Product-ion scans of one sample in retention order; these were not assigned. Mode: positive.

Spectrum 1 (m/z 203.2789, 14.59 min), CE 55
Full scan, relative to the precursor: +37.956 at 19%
strong (>30%): 163.0981 161.0823 135.0669 134.0710 124.1406 121.1012 121.0642 121.0435 120.0558 110.0715 95.0611 93.0455

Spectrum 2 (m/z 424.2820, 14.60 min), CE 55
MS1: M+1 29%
strong (>30%): 304.8831 304.8613 91.9637
medium (5-30%): 406.4342 316.1776 316.0836 81.0708

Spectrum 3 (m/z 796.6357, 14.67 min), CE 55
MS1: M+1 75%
strong (>30%): 291.1145 235.0520
medium (5-30%): 347.1773 159.0205 141.0103 95.0497 57.0707
weak (<5%): 292.1175 236.0552 147.1169 91.0547

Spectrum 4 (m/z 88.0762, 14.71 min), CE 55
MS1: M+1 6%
strong (>30%): 88.0763
weak (<5%): 74.0968 70.0659 59.0453

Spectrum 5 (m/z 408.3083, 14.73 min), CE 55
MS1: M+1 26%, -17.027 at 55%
strong (>30%): 304.8828 202.1157 94.0269 81.0191
medium (5-30%): 355.9869 304.8612 274.1619 242.7872 222.9183 218.1472 184.0393 159.2016 95.9864 76.9541 64.0417

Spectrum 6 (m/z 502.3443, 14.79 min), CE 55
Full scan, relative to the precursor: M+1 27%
strong (>30%): 291.1145 235.0520
medium (5-30%): 347.1777 179.0858 178.0783 147.1170 95.0497 57.0707
weak (<5%): 471.7962 443.7383 402.0696 375.2252 296.1756 292.1178 236.0560 91.0549 81.0705 71.0864 60.9785 60.0222 50.0092

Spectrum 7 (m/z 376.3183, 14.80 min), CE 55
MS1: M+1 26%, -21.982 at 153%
strong (>30%): 313.2067 189.8264 179.0860 125.9137 95.0864 86.9626 81.0704 60.9986 60.8971 56.9655 51.0554

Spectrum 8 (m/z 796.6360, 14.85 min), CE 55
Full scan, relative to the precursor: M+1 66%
strong (>30%): 291.1146 235.0520
medium (5-30%): 347.1770 95.0497 57.0707
weak (<5%): 236.0554 159.0206 147.1171 141.0103 91.0549

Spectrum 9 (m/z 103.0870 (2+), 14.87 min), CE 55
strong (>30%): 103.0871 74.0972 62.9299 59.0612
medium (5-30%): 175.5869 140.5162 135.6424 96.9334 95.0497 92.8427 82.7652 74.0608 72.0816 71.1321 65.7711 65.6640 60.0452 58.0660 57.0744 56.5645 51.8803 51.2917

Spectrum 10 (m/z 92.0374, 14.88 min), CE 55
strong (>30%): 65.0393 52.0191
medium (5-30%): 89.0026 74.0832 71.0384 59.9310

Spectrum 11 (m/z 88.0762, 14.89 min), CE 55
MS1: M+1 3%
strong (>30%): 88.0763
medium (5-30%): 70.0659
weak (<5%): 82.0809 60.9479 59.0612

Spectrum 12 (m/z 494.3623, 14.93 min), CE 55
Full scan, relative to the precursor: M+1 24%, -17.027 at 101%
strong (>30%): 179.0858 178.0779
medium (5-30%): 254.2841 203.2194 180.0890 69.0706
weak (<5%): 327.0790 304.8680 88.0399 83.0862 71.0863 57.0707 55.0550

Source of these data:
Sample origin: Bacteroides fragilis
Acquired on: Thermo Q-Exactive HF
Preparation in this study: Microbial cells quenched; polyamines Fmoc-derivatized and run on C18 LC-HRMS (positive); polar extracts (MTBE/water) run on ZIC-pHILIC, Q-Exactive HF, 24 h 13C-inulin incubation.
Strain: ATCC 25285
Method: Fmoc-derivatization-LC-HRMS
Material: microbial cells
Treatment: 13C-labelled inulin tracer
Time: 24 h
Study: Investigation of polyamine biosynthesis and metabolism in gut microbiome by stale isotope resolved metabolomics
